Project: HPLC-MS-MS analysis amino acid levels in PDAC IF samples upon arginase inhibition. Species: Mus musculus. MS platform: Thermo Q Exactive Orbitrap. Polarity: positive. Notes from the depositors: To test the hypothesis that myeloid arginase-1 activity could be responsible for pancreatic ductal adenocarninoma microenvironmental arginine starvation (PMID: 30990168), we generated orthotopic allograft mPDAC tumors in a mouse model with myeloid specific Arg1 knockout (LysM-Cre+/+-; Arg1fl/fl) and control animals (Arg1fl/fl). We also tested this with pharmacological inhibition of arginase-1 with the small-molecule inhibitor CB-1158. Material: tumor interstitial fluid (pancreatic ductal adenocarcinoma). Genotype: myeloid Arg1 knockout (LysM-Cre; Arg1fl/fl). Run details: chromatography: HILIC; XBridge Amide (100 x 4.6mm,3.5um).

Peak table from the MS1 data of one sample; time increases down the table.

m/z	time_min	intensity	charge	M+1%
264.9274	9.18	8.2e5	-	-
286.8881	9.18	6.2e5	-	-
310.8188	9.18	5.5e5	-	-
306.9376	9.18	5.1e5	-	-
214.8403	9.18	4.2e5	-	-
408.7953	9.18	3.6e5	-	-
335.0728	9.18	3.2e5	-	-
210.9401	9.18	3.0e5	-	-
234.9266	9.18	2.7e5	-	-
277.1027	9.18	2.4e5	-	-
237.9785	9.18	2.4e5	-	-
344.8931	9.18	2.2e5	-	-
136.9205	9.18	2.0e5	-	-
438.9099	9.18	2.0e5	-	-
266.9254	9.18	1.9e5	-	-
423.9813	9.18	1.8e5	-	-
248.8961	9.18	1.7e5	-	-
312.8168	9.18	1.6e5	-	-
382.8491	9.18	1.3e5	-	-
347.9043	9.18	1.3e5	-	-
288.8860	9.18	1.3e5	-	-
329.9649	9.18	1.2e5	-	-
320.9532	9.18	1.2e5	-	-
215.0307	9.18	1.2e5	-	-
205.9614	9.18	1.2e5	-	-
245.0417	9.18	1.1e5	-	-
424.9651	9.18	1.0e5	-	-
482.8420	9.18	9.9e4	-	-
169.9736	9.18	9.8e4	-	-
182.9645	9.18	8.9e4	-	-
402.9518	9.18	8.4e4	-	-
298.9924	9.18	7.8e4	-	-
189.9777	9.18	7.5e4	-	-
266.8389	9.18	6.9e4	-	-
200.9874	9.18	6.7e4	-	-
486.8364	9.18	6.6e4	-	-
140.9172	9.18	6.5e4	-	-
404.9256	9.18	6.5e4	-	-
436.9527	9.18	6.3e4	-	-
427.9414	9.18	6.1e4	-	-
346.8916	9.18	5.7e4	-	-
152.9348	9.18	5.7e4	-	-
447.0661	9.18	5.6e4	-	-
292.8817	9.20	4.6e5	-	-
294.9288	9.20	4.3e5	-	-
136.9323	9.20	4.0e5	-	-
138.9192	9.20	3.5e5	-	-
210.8724	9.20	3.4e5	-	-
136.8836	9.20	3.1e5	-	-
392.9055	9.20	2.6e5	-	-
193.9978	9.20	2.4e5	-	-
373.0288	9.20	2.2e5	-	-
138.9321	9.20	2.1e5	-	-
136.9300	9.20	2.1e5	-	-
432.8504	9.20	2.0e5	-	-
470.8056	9.20	1.8e5	-	-
116.8907	9.20	1.8e5	-	-
249.9280	9.20	1.7e5	-	-
410.7930	9.20	1.5e5	-	-
274.8520	9.20	1.4e5	-	-
312.8444	9.20	1.4e5	-	-
180.8713	9.20	1.3e5	-	-
137.6887	9.20	1.3e5	-	-
315.0586	9.20	1.2e5	-	-
136.1983	9.20	1.2e5	-	-
266.1232	9.20	1.1e5	-	-
234.9577	9.20	1.0e5	-	-
434.8477	9.20	9.8e4	-	-
388.8598	9.20	9.0e4	-	-
195.9768	9.20	8.7e4	-	-
490.8825	9.20	8.6e4	-	-
353.0140	9.20	7.6e4	-	-
461.9367	9.20	7.2e4	-	-
278.9429	9.20	6.9e4	-	-
266.9778	9.20	6.5e4	-	-
96.9276	9.23	5.5e5	-	-
180.9661	9.23	2.8e5	-	-
136.9576	9.23	2.7e5	-	-
124.9226	9.23	2.6e5	-	-
192.9063	9.23	1.5e5	-	-
334.8732	9.25	6.0e5	-	-
362.9040	9.25	5.5e5	-	-
434.8663	9.25	5.4e5	-	-
310.8467	9.25	5.2e5	-	-
416.8550	9.25	3.8e5	-	-
374.8264	9.25	3.7e5	-	-
208.0134	9.25	3.1e5	-	-
410.9848	9.25	3.0e5	-	-
406.8259	9.25	2.9e5	-	-
222.8994	9.25	2.7e5	-	-
364.9017	9.25	1.9e5	-	-
408.8234	9.25	1.7e5	-	-
460.8808	9.25	1.7e5	-	-
212.8700	9.25	1.5e5	-	-
164.9348	9.25	1.2e5	-	-
139.9146	9.25	8.3e4	-	-
197.9958	9.25	7.9e4	-	-
294.8448	9.25	7.6e4	-	-
179.9822	9.25	5.3e4	-	-
196.9610	9.27	4.4e5	-	-
191.9820	9.27	2.6e5	-	-
138.9326	9.27	2.3e5	-	-
418.8531	9.27	1.9e5	-	-
263.9431	9.27	1.8e5	-	-
362.0143	9.27	1.6e5	-	-
140.9423	9.27	1.4e5	-	-
167.9647	9.27	1.3e5	-	-
83.2221	9.27	1.2e5	-	-
196.8682	9.27	1.1e5	-	-
347.0845	9.27	9.5e4	-	-
291.8865	9.27	9.2e4	-	-
309.1290	9.27	8.8e4	-	-
342.0347	9.27	8.5e4	-	-
338.8877	9.27	7.8e4	-	-
280.8648	9.27	7.5e4	-	-
472.8036	9.27	7.3e4	-	-
463.0816	9.27	7.3e4	-	-
96.0442	9.27	6.4e4	-	-
138.8811	9.27	5.3e4	-	-
400.8809	9.30	3.2e5	-	-
182.8880	9.30	1.9e5	-	-
136.1961	9.30	1.8e5	-	-
137.6904	9.30	1.8e5	-	-
77.9263	9.30	1.7e5	-	-
454.8316	9.30	1.5e5	-	-
444.9068	9.30	1.4e5	-	-
488.8298	9.30	1.0e5	-	-
236.0446	9.30	8.1e4	-	-
470.8624	9.30	7.3e4	-	-
250.9517	9.30	6.8e4	-	-
274.0003	9.30	5.5e4	-	-
356.8545	9.32	7.0e5	-	-
292.8749	9.32	6.4e5	-	-
346.9301	9.32	4.5e5	-	-
418.8921	9.32	4.0e5	-	-
294.8727	9.32	3.2e5	-	-
318.8988	9.32	3.2e5	-	-
304.9018	9.32	2.5e5	-	-
276.9081	9.32	2.3e5	-	-
136.9971	9.32	2.0e5	-	-
358.8528	9.32	1.6e5	-	-
98.0001	9.32	1.5e5	-	-
270.9145	9.32	1.1e5	-	-
247.9696	9.32	1.1e5	-	-
376.9316	9.32	1.1e5	-	-
216.0144	9.32	1.1e5	-	-
392.8496	9.32	9.8e4	-	-
204.9273	9.35	7.3e5	-	-
320.9154	9.35	6.5e5	-	-
126.1024	9.35	6.2e5	-	-
162.8992	9.35	5.1e5	-	-
248.9535	9.35	4.6e5	-	-
222.9391	9.35	3.7e5	-	-
384.9068	9.35	3.6e5	-	-
482.8852	9.35	2.2e5	-	-
438.8573	9.35	1.9e5	-	-
390.8519	9.35	1.9e5	-	-
342.8784	9.35	1.8e5	-	-
472.8551	9.35	1.5e5	-	-
206.9254	9.35	1.4e5	-	-
230.9428	9.35	1.3e5	-	-
348.9282	9.35	1.1e5	-	-
79.2286	9.35	1.0e5	-	-
225.0256	9.35	9.7e4	-	-
290.9639	9.35	8.1e4	-	-
80.9523	9.35	7.0e4	-	-
78.9556	9.37	8.4e5	-	-
84.9112	9.37	4.0e5	-	-
122.9453	9.37	2.3e5	-	-
174.8956	9.37	2.0e5	-	-
428.9327	9.37	1.5e5	-	-
260.9337	9.37	1.4e5	-	-
278.9550	9.37	1.4e5	-	-
120.9597	9.37	1.2e5	-	-
376.8759	9.37	1.1e5	-	-
187.0696	9.37	1.0e5	-	-
424.8817	9.37	9.5e4	-	-
184.8855	9.37	6.5e4	-	-
330.9560	9.39	5.2e5	-	-
196.8776	9.39	4.4e5	-	-
422.8836	9.39	3.4e5	-	-
302.9261	9.39	3.0e5	-	-
304.9415	9.39	2.4e5	-	-
466.9107	9.39	2.3e5	-	-
218.9572	9.39	2.2e5	-	-
402.9179	9.39	2.2e5	-	-
98.9187	9.39	1.9e5	-	-
374.8780	9.39	1.7e5	-	-
326.9049	9.39	1.7e5	-	-
484.9219	9.39	1.5e5	-	-
75.2352	9.39	1.3e5	-	-
216.9845	9.39	1.3e5	-	-
164.9924	9.39	1.2e5	-	-
218.9058	9.39	1.1e5	-	-
458.8782	9.39	1.1e5	-	-
194.8986	9.39	1.1e5	-	-
244.9594	9.39	8.9e4	-	-
422.9410	9.39	7.9e4	-	-
406.9094	9.42	6.1e5	-	-
368.9329	9.42	6.0e5	-	-
